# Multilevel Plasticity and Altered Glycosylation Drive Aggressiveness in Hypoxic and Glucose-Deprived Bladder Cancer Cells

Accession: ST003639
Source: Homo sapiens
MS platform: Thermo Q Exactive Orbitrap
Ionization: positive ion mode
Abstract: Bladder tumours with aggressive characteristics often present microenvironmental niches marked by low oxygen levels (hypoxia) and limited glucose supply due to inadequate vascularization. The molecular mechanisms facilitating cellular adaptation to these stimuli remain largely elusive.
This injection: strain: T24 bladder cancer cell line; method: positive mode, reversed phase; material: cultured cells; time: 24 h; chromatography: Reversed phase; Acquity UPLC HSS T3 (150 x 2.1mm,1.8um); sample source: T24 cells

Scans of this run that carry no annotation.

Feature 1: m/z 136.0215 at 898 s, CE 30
109.011 = 2 | 136.022 = 100

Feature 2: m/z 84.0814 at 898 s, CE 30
59.898 = 64 | 60.070 = 67 | 66.988 = 81 | 73.973 = 68 | 76.106 = 68 | 77.064 = 100 | 81.950 = 67

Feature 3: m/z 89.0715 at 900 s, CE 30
72.045 = 100 | 89.072 = 8

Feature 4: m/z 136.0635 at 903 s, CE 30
109.011 = 100 | 136.063 = 45

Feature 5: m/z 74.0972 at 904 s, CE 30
74.061 = 22 | 74.097 = 100

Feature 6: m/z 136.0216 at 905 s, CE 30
109.011 = 2 | 136.022 = 100

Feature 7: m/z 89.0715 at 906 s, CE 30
72.045 = 100 | 89.072 = 8

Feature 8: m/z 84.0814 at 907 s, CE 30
74.513 = 100 | 81.802 = 89

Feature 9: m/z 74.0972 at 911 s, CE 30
74.061 = 22 | 74.097 = 100

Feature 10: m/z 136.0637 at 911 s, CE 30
109.011 = 100

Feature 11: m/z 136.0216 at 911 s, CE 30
109.011 = 2 | 136.022 = 100

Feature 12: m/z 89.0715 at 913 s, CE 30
72.045 = 100 | 89.072 = 8

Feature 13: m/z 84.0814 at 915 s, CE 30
72.147 = 57 | 84.082 = 100

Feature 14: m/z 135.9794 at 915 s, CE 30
109.011 = 100

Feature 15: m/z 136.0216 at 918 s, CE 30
109.011 = 2 | 136.022 = 100

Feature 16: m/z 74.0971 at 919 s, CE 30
74.061 = 23 | 74.097 = 100

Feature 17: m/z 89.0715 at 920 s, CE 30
72.045 = 100 | 89.072 = 8

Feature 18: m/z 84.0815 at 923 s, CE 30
58.040 = 82 | 77.322 = 98 | 84.082 = 100

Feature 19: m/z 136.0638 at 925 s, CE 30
109.011 = 100

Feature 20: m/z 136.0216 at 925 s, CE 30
109.011 = 2 | 136.022 = 100

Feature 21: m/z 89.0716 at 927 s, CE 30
72.045 = 100 | 89.072 = 7

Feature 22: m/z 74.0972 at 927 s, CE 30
74.061 = 21 | 74.097 = 100

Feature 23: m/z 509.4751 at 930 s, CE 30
90.977 = 100 | 130.973 = 20 | 146.997 = 20 | 164.987 = 24 | 165.030 = 30 | 165.057 = 19 | 165.080 = 25 | 326.748 = 22 | 339.014 = 24 | 347.878 = 20 | 402.028 = 22 | 432.029 = 27 | 498.755 = 27 | 498.836 = 27

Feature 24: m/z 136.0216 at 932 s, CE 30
109.011 = 2 | 136.022 = 100

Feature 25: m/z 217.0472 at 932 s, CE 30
84.961 = 100 | 165.083 = 64 | 207.757 = 59

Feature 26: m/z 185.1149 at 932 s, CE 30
84.960 = 100 | 98.962 = 6 | 114.957 = 12 | 115.965 = 5 | 116.972 = 12 | 125.987 = 6 | 132.967 = 2 | 143.996 = 4

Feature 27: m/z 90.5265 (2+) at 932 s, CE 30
56.966 = 100 | 58.506 = 7 | 67.511 = 13 | 70.013 = 2 | 72.082 = 25 | 73.049 = 7 | 76.516 = 7 | 79.019 = 13 | 88.024 = 2

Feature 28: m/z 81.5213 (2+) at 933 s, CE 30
52.434 = 7 | 56.966 = 100 | 63.007 = 13 | 65.994 = 62 | 67.530 = 9 | 70.661 = 10 | 71.030 = 9 | 87.175 = 11 | 87.918 = 9 | 115.239 = 10

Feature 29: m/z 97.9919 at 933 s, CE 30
56.966 = 100 | 65.993 = 6 | 71.941 = 17 | 72.938 = 12 | 74.998 = 30 | 77.999 = 11 | 84.004 = 7 | 86.007 = 2 | 87.005 = 61

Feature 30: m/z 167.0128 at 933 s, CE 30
84.960 = 100 | 125.987 = 2

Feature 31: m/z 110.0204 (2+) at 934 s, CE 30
71.941 = 5 | 72.938 = 6 | 74.998 = 10 | 77.501 = 13 | 78.000 = 25 | 86.506 = 38 | 87.005 = 100 | 87.506 = 5 | 88.005 = 4 | 96.010 = 4 | 98.513 = 4 | 112.967 = 34 | 113.964 = 72 | 131.974 = 18

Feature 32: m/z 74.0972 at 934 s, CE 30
74.061 = 6 | 74.097 = 100

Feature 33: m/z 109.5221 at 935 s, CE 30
65.993 = 2 | 71.941 = 4 | 72.938 = 5 | 74.998 = 7 | 78.000 = 29 | 86.007 = 4 | 87.005 = 100 | 96.010 = 3

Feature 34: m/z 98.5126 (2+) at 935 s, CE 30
56.966 = 62 | 65.993 = 6 | 71.941 = 13 | 72.938 = 22 | 74.998 = 20 | 77.501 = 6 | 78.000 = 16 | 86.506 = 27 | 87.005 = 84 | 87.506 = 4 | 108.959 = 8 | 112.967 = 29 | 113.964 = 100 | 131.975 = 25

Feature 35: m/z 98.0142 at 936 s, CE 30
56.966 = 55 | 65.993 = 5 | 71.941 = 11 | 72.938 = 24 | 74.998 = 17 | 78.000 = 17 | 86.007 = 5 | 87.005 = 100 | 96.010 = 2

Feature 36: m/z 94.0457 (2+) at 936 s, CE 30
50.517 = 2 | 59.522 = 9 | 62.025 = 15 | 71.030 = 100 | 71.530 = 15 | 72.029 = 4 | 80.035 = 10 | 82.014 = 6 | 82.538 = 4 | 100.025 = 5

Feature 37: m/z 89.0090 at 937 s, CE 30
72.045 = 100 | 72.938 = 2 | 87.005 = 3

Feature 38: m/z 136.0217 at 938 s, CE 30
109.011 = 2 | 136.022 = 100

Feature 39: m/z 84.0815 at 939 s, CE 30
52.833 = 19 | 56.966 = 24 | 71.453 = 17 | 71.953 = 100 | 72.029 = 47

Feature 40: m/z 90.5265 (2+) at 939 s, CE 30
56.966 = 100 | 58.506 = 11 | 67.511 = 13 | 70.013 = 3 | 72.082 = 13 | 73.049 = 8 | 76.516 = 3 | 79.019 = 11 | 119.612 = 2 | 165.025 = 3

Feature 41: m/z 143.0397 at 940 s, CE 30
60.987 = 57 | 78.998 = 17 | 79.019 = 3 | 84.960 = 11 | 97.008 = 4 | 102.014 = 65 | 120.024 = 100

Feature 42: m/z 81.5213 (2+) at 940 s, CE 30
56.966 = 100 | 59.522 = 15 | 63.007 = 14 | 65.994 = 78 | 67.511 = 10 | 71.030 = 12 | 79.055 = 14 | 93.941 = 11 | 103.266 = 8 | 104.843 = 10 | 111.497 = 8 | 119.742 = 9 | 142.616 = 10 | 143.379 = 9

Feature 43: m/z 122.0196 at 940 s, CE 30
56.966 = 40 | 60.987 = 2 | 61.008 = 6 | 70.013 = 36 | 79.019 = 100 | 88.024 = 29 | 122.020 = 8

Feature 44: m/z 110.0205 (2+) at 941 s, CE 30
72.938 = 6 | 74.998 = 3 | 77.501 = 2 | 78.000 = 24 | 86.506 = 11 | 87.005 = 100 | 87.506 = 7 | 96.010 = 5 | 98.513 = 3 | 112.967 = 11 | 113.964 = 78 | 114.966 = 2 | 131.974 = 17

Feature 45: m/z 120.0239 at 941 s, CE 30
60.987 = 87 | 78.998 = 51 | 86.004 = 4 | 91.055 = 3 | 97.008 = 24 | 102.014 = 45 | 120.024 = 100

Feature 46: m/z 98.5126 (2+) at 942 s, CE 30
56.966 = 26 | 71.941 = 4 | 72.938 = 23 | 74.998 = 10 | 77.999 = 16 | 81.071 = 5 | 86.506 = 8 | 87.005 = 94 | 87.506 = 2 | 108.959 = 6 | 112.967 = 13 | 113.964 = 100 | 131.975 = 21 | 165.022 = 2

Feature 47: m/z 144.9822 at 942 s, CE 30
60.987 = 22 | 62.930 = 28 | 78.998 = 10 | 84.960 = 11 | 97.008 = 3 | 102.014 = 2 | 103.956 = 40 | 104.009 = 23 | 120.024 = 6 | 121.008 = 2 | 121.028 = 3 | 121.967 = 46 | 122.020 = 100 | 131.962 = 3

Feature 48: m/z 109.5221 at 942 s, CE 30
71.941 = 2 | 72.938 = 5 | 74.998 = 3 | 78.000 = 25 | 86.007 = 5 | 87.005 = 100 | 96.010 = 3

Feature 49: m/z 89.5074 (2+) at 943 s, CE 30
56.966 = 5 | 72.045 = 100 | 72.082 = 6 | 72.938 = 4 | 73.049 = 5 | 87.005 = 6 | 113.964 = 11

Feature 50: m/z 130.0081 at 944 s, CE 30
70.943 = 4 | 71.941 = 4 | 72.938 = 5 | 78.000 = 24 | 78.998 = 14 | 87.005 = 100 | 88.953 = 5 | 89.940 = 5 | 96.010 = 4 | 97.008 = 14 | 111.969 = 5 | 112.967 = 13 | 113.964 = 51 | 120.024 = 6

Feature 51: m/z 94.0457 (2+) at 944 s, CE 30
50.517 = 2 | 58.999 = 3 | 59.522 = 9 | 62.025 = 12 | 68.527 = 2 | 71.030 = 100 | 71.530 = 13 | 72.029 = 4 | 80.035 = 12 | 82.014 = 6 | 82.538 = 3 | 100.025 = 4

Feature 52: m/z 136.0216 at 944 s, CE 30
109.011 = 2 | 136.022 = 100

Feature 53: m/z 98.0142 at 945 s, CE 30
56.943 = 4 | 56.966 = 23 | 71.941 = 5 | 72.938 = 23 | 74.998 = 11 | 78.000 = 27 | 86.007 = 6 | 87.005 = 100 | 90.948 = 3 | 96.010 = 4

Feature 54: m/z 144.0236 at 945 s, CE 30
60.987 = 56 | 62.930 = 6 | 78.998 = 26 | 84.960 = 50 | 97.008 = 13 | 102.014 = 36 | 103.017 = 3 | 103.956 = 11 | 104.009 = 4 | 120.024 = 100 | 121.008 = 9 | 121.027 = 10 | 121.967 = 12 | 122.020 = 18

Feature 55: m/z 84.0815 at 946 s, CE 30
56.966 = 31 | 71.953 = 100 | 72.029 = 69 | 72.968 = 15 | 75.951 = 17 | 84.082 = 20

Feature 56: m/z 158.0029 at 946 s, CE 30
55.935 = 4 | 55.946 = 5 | 60.987 = 9 | 63.003 = 16 | 70.943 = 10 | 78.998 = 60 | 96.972 = 18 | 97.008 = 22 | 98.976 = 13 | 99.936 = 18 | 106.992 = 100 | 111.969 = 15 | 112.967 = 11 | 125.003 = 48

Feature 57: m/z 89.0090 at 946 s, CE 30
72.045 = 100 | 72.938 = 4 | 87.005 = 4

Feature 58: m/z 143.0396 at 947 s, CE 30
60.987 = 64 | 78.998 = 15 | 84.960 = 6 | 102.014 = 69 | 120.024 = 100

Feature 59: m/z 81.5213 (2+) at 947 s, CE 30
56.966 = 100 | 58.506 = 6 | 63.007 = 34 | 65.994 = 99 | 66.541 = 5 | 67.511 = 7 | 68.371 = 6 | 71.030 = 35 | 79.055 = 51 | 94.052 = 6 | 119.514 = 6 | 128.166 = 6 | 148.235 = 6

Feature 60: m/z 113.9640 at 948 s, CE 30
69.071 = 4 | 71.030 = 14 | 72.938 = 100 | 79.055 = 8 | 96.081 = 3 | 113.964 = 6
